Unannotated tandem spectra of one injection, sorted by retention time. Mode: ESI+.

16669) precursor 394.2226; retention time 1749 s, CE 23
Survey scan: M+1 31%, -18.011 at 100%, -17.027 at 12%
Product m/z | rel. int.
----- | -----
205.8631 | 93
112.9264 | 80
55.0765 | 100

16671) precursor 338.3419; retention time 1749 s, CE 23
Product m/z | rel. int.
----- | -----
338.3412 | 100
204.2392 | 36
134.1505 | 36
114.8500 | 35
102.9295 | 35
98.9344 | 38

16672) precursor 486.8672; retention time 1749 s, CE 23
Product m/z | rel. int.
----- | -----
267.9107 | 95
177.0686 | 98
148.0570 | 100
64.9828 | 100

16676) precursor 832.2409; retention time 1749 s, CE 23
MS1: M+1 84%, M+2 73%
Product m/z | rel. int.
----- | -----
503.1097 | 8
429.0891 | 13
415.0375 | 10
359.0290 | 6
355.0699 | 100
299.0610 | 34
281.0519 | 11
239.0953 | 21
221.0842 | 7
105.0492 | 6

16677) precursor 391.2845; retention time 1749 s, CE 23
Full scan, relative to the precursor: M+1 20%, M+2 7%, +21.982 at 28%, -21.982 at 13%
Product m/z | rel. int.
----- | -----
227.1831 | 84
96.8914 | 85
88.9783 | 90
80.0247 | 79
77.0230 | 77
76.0396 | 100

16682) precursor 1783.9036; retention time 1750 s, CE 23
Product m/z | rel. int.
----- | -----
1371.3903 | 84
1071.4794 | 87
1031.1534 | 82
703.1944 | 100
380.8330 | 78
372.2539 | 76
335.8932 | 80
328.6899 | 83
273.1666 | 98
188.2728 | 79

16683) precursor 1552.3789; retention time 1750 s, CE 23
Product m/z | rel. int.
----- | -----
883.7830 | 99
731.7008 | 100
291.5152 | 81
193.3087 | 81
162.2221 | 75
150.0916 | 89

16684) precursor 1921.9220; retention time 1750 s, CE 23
Product m/z | rel. int.
----- | -----
1783.2728 | 92
1681.2970 | 96
966.6437 | 89
774.6214 | 89
744.6137 | 100
560.5777 | 86
476.0530 | 81
265.6595 | 96
161.4336 | 92

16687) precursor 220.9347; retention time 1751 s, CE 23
Product m/z | rel. int.
----- | -----
124.8463 | 20
90.9766 | 100

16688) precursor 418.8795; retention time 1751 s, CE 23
Product m/z | rel. int.
----- | -----
135.1137 | 85
78.0813 | 76
69.0952 | 92
56.0295 | 100

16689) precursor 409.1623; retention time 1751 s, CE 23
Product m/z | rel. int.
----- | -----
409.1613 | 100
279.1960 | 22
244.1842 | 21
185.9398 | 21
60.9888 | 28

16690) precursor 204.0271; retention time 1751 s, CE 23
Product m/z | rel. int.
----- | -----
204.0271 | 100
87.9818 | 15
75.8961 | 12
54.9604 | 12

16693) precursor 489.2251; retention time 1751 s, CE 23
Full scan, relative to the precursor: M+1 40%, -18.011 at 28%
Product m/z | rel. int.
----- | -----
489.2249 | 100
467.2238 | 10
416.3229 | 10
400.9834 | 12
201.2013 | 9
136.0042 | 10
119.1123 | 10
101.0803 | 11
65.9050 | 8
63.9189 | 8

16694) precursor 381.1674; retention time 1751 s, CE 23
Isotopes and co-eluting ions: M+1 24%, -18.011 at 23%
Product m/z | rel. int.
----- | -----
381.1673 | 100
364.8383 | 8
170.9602 | 6
104.9636 | 6
60.0098 | 6

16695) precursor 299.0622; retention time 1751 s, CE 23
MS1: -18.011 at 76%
Product m/z | rel. int.
----- | -----
299.0619 | 100
254.7433 | 77
189.1148 | 78
131.9077 | 69

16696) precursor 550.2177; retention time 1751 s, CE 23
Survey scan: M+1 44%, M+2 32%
Product m/z | rel. int.
----- | -----
276.8725 | 85
154.8926 | 100
98.0403 | 98
79.0349 | 97

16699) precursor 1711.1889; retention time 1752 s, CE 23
Product m/z | rel. int.
----- | -----
1489.1603 | 99
1201.6204 | 84
1028.0709 | 94
720.8971 | 82
662.8703 | 88
606.5680 | 100

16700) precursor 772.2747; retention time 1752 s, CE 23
Product m/z | rel. int.
----- | -----
751.8775 | 72
663.1358 | 66
655.0818 | 73
561.9254 | 73
442.1915 | 63
412.4271 | 71
211.0351 | 84
181.0714 | 68
117.1077 | 75
80.9478 | 100

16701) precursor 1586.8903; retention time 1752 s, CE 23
Product m/z | rel. int.
----- | -----
1425.4225 | 100
239.6476 | 95
229.8815 | 75
179.9074 | 83
159.1646 | 78

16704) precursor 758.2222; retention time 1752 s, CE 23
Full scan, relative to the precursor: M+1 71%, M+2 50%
Product m/z | rel. int.
----- | -----
503.1078 | 48
429.0881 | 55
415.0370 | 31
359.0282 | 31
355.0697 | 37
299.0617 | 100
281.0506 | 27
239.0950 | 19
225.0434 | 13
221.0845 | 14

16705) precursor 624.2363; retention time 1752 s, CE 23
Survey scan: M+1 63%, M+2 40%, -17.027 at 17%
Product m/z | rel. int.
----- | -----
616.2400 | 81
369.1207 | 91
295.1023 | 92
239.0950 | 100
168.9266 | 96
65.9943 | 73
65.9586 | 82

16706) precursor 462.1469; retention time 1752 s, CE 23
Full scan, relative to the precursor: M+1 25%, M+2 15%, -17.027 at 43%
Product m/z | rel. int.
----- | -----
358.3172 | 100
287.2885 | 69
218.7807 | 79
159.0675 | 68
102.8573 | 75
50.0320 | 69

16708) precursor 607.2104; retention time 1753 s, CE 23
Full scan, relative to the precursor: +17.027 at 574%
Product m/z | rel. int.
----- | -----
496.5074 | 91
257.2690 | 86
244.2016 | 100
174.0529 | 76
166.7961 | 79
75.0671 | 83

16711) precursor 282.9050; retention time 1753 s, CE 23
Product m/z | rel. int.
----- | -----
226.1064 | 100
153.0229 | 91
70.9394 | 98
51.0349 | 81

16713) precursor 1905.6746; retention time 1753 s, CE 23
Product m/z | rel. int.
----- | -----
911.3068 | 89
585.6137 | 97
558.7725 | 88
430.5054 | 92
404.6553 | 87
349.7503 | 79
276.3336 | 82
180.9566 | 90
156.2823 | 100

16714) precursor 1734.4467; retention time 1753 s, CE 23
Product m/z | rel. int.
----- | -----
1039.3356 | 56
734.1003 | 57
520.8784 | 62
308.3232 | 51
291.9849 | 51
235.2224 | 50
202.3891 | 53
202.0886 | 100

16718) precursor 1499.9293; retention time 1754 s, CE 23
Product m/z | rel. int.
----- | -----
1485.6505 | 100
1272.3882 | 73
985.4628 | 71
473.9956 | 61
386.9189 | 70
301.2632 | 77

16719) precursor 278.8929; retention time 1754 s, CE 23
Product m/z | rel. int.
----- | -----
269.8200 | 96
183.0543 | 100
158.0794 | 89
92.9334 | 81

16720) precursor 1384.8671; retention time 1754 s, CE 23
Product m/z | rel. int.
----- | -----
1217.5840 | 78
1196.7114 | 80
1088.6852 | 100
1052.2290 | 87
937.8563 | 80
599.8260 | 85
342.1108 | 76
239.7640 | 88
176.8438 | 75

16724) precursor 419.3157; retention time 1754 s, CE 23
Product m/z | rel. int.
----- | -----
241.9034 | 99
151.9165 | 83
126.1149 | 100
114.1149 | 96
52.9077 | 88

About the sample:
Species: Homo sapiens
Mass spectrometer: Thermo Orbitrap Exploris 240
Preparation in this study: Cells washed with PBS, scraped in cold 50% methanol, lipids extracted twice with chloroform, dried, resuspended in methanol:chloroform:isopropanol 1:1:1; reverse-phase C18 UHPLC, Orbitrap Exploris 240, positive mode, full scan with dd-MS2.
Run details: strain: HFF-hTERT fibroblasts; material: cultured fibroblast cells; treatment: mock infection; time: 24 hours post infection; infection status: Uninfected
Title: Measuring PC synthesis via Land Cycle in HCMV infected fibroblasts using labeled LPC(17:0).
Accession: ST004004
